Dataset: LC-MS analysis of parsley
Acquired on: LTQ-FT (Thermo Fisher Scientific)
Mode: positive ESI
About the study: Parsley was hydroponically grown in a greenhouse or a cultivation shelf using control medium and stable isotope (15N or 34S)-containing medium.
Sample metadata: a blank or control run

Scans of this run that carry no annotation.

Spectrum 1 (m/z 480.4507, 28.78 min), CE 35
m/z  Height
195.148  31
239.156  9
385.036  18
389.019  11
421.186  20
434.203  50
437.212  9
439.059  23
451.774  27
462.063  100
462.777  35
464.396  24

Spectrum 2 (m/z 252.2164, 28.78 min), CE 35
m/z  Height
150.857  3
207.137  100
210.928  24
228.942  4
233.922  33

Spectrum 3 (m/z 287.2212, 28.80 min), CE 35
m/z  Height
99.069  5
111.114  4
124.969  9
148.907  22
159.044  11
160.839  14
163.010  27
175.032  54
177.222  14
182.989  9
186.892  13
199.080  21
217.241  8
222.917  39
224.911  90
225.865  4
227.145  5
228.907  5
231.058  9
243.739  4
245.263  33
245.977  15
251.129  5
252.109  3
256.195  7
256.984  4
259.056  9
261.100  5
268.922  100
270.067  45
270.904  16
271.936  5
272.882  12

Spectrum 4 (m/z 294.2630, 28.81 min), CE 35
m/z  Height
249.006  100
253.008  4
275.974  4

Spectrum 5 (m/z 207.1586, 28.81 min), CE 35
m/z  Height
89.015  20
133.025  41
145.047  35
151.047  100
189.032  11

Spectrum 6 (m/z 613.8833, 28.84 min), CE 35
m/z  Height
570.461  30
593.947  24
596.141  100
604.322  67

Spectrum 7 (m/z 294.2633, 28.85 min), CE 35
m/z  Height
249.036  100

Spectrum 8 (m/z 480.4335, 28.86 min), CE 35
m/z  Height
377.323  12
421.125  16
436.281  13
444.101  28
445.000  9
462.030  100

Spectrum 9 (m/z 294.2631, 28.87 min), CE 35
m/z  Height
249.096  100
253.010  4
276.132  4

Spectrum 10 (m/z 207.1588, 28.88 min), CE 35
m/z  Height
89.040  19
133.060  47
145.048  29
151.033  100
188.998  8

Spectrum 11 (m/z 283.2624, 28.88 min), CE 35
m/z  Height
80.930  4
92.981  5
94.997  15
96.962  5
107.015  5
109.089  10
121.054  7
135.090  17
149.093  11
154.936  4
163.183  5
165.145  4
169.018  5
185.036  4
191.190  3
227.230  3
241.092  6
242.031  5
247.205  42
265.260  100
267.028  11

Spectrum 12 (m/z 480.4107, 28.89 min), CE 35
m/z  Height
195.174  64
318.170  70
348.919  67
396.066  51
416.212  100
435.007  90
436.682  34
461.815  64
463.038  34

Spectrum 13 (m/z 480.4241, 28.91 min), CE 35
m/z  Height
341.120  34
351.150  26
380.027  18
382.204  100
403.076  23
406.721  30
432.013  43
433.823  30
434.689  42
444.185  51
462.554  52
463.201  92

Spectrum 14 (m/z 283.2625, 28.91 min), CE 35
m/z  Height
84.940  3
91.066  3
93.072  7
94.982  18
96.884  4
107.030  6
109.084  13
121.007  9
123.089  7
135.081  18
136.974  4
149.053  10
151.013  7
169.097  3
183.081  5
191.211  7
205.228  3
212.957  6
236.992  5
241.145  3
247.181  56
251.094  5
265.185  100
266.990  6

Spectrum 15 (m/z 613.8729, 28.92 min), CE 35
m/z  Height
316.379  91
321.096  50
324.221  43
567.848  50
575.613  57
576.974  46
596.201  50
596.897  50
604.757  100

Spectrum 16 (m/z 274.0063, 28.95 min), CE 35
m/z  Height
83.967  10
122.865  17
131.015  9
134.896  12
138.991  31
153.069  6
163.068  13
164.079  15
165.185  26
170.925  7
172.975  8
181.187  13
189.043  23
190.113  27
191.229  33
195.185  6
201.109  22
202.843  16
214.920  20
227.068  19
228.040  18
229.190  42
231.889  6
232.801  86
250.977  8
255.256  77
256.139  100
256.946  20

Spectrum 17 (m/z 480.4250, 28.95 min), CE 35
m/z  Height
394.353  37
403.350  66
417.221  24
434.041  37
438.681  51
439.960  63
462.235  100
462.964  36

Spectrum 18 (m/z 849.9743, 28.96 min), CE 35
m/z  Height
777.134  100

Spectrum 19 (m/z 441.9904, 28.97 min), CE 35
m/z  Height
218.145  24
267.170  30
301.153  47
333.310  43
341.420  32
367.979  90
368.962  37
370.238  90
383.837  28
389.199  57
395.088  14
396.105  95
399.049  58
418.430  55
423.885  100
425.364  35
427.082  27
432.445  41

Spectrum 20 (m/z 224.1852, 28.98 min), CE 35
m/z  Height
165.093  3
177.870  4
182.060  7
182.903  74
204.089  3
205.981  11
207.053  100
208.044  16

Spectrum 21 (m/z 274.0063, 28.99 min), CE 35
m/z  Height
94.960  5
107.130  12
149.041  4
159.156  7
160.972  8
163.042  16
164.078  5
172.111  7
177.017  22
185.918  5
191.168  12
191.988  4
202.970  31
213.898  7
214.792  18
217.218  14
218.068  16
228.028  13
228.875  14
232.826  100
238.066  10
239.012  6
245.084  12
246.226  25
253.761  11
256.112  74
257.110  4

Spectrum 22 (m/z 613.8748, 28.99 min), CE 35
m/z  Height
487.211  39
508.294  26
550.242  38
567.950  26
595.755  100
597.375  29

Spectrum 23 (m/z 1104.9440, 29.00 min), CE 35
m/z  Height
807.218  72
1022.504  100

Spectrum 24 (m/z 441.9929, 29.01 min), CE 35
m/z  Height
306.364  27
321.166  25
335.701  32
367.989  23
385.458  34
389.075  28
395.882  23
398.005  23
405.835  40
432.824  100

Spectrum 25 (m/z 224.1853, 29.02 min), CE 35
m/z  Height
177.971  7
182.902  97
188.233  3
200.819  7
207.091  100
208.140  13

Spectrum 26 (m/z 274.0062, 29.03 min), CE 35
m/z  Height
95.045  20
107.130  17
120.971  12
122.019  17
138.073  5
145.084  9
148.834  6
154.877  5
162.910  15
164.024  22
164.978  6
175.227  9
186.185  21
190.118  11
203.084  59
204.031  6
217.095  35
218.190  15
227.101  13
228.225  24
229.136  47
229.889  23
231.106  55
232.790  100
237.871  10
251.035  19
256.189  66
264.091  10

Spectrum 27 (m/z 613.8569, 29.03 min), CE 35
m/z  Height
269.230  47
531.826  18
545.901  18
572.853  100
593.038  18
596.100  23
597.374  10

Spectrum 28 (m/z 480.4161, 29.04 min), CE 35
m/z  Height
365.937  13
366.985  15
367.960  35
385.994  11
406.973  26
433.379  33
434.187  42
439.808  16
443.526  7
449.874  20
452.791  19
460.384  100
462.231  77

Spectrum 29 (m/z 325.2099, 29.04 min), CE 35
m/z  Height
268.141  35
269.255  100
279.941  3
307.172  4

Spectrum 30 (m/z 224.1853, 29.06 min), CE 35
m/z  Height
177.987  6
182.855  87
200.831  5
206.187  23
207.085  100
208.052  12

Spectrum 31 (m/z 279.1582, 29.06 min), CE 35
m/z  Height
148.955  35
166.969  7
204.876  100
237.300  7
238.009  10
243.220  3
261.187  10

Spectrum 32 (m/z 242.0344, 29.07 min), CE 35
m/z  Height
94.989  6
96.912  5
108.940  24
112.947  5
121.008  6
123.075  10
134.969  5
139.108  3
149.177  6
153.085  3
164.163  6
171.180  3
177.178  4
181.922  3
188.221  11
196.112  7
197.236  13
199.202  8
200.921  100
205.094  9
206.148  5
209.865  3
224.247  53

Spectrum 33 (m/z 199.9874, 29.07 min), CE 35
m/z  Height
110.901  4
158.830  100
176.783  4
181.020  4
182.168  4
183.092  8

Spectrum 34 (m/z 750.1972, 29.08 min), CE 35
m/z  Height
732.066  100

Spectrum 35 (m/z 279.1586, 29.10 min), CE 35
m/z  Height
149.055  27
204.892  100
233.090  3
238.115  4
250.971  3
261.133  11

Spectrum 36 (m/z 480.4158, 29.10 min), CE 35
m/z  Height
195.100  14
272.216  17
346.259  23
356.056  19
433.893  17
437.028  40
438.483  100
461.972  91

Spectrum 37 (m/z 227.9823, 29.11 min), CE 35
m/z  Height
186.933  100
191.099  5
210.148  11
211.045  4

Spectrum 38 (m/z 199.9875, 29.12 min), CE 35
m/z  Height
111.003  3
158.873  100
182.024  6
183.104  8

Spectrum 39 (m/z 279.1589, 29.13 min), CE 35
m/z  Height
149.074  31
166.964  6
177.095  4
201.168  3
204.961  100
233.000  4
238.031  12
261.095  8

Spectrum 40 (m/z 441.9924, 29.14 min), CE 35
m/z  Height
271.174  20
287.357  44
315.099  18
316.252  23
348.873  30
360.965  25
367.946  35
386.121  16
395.761  100
401.051  60
423.695  42
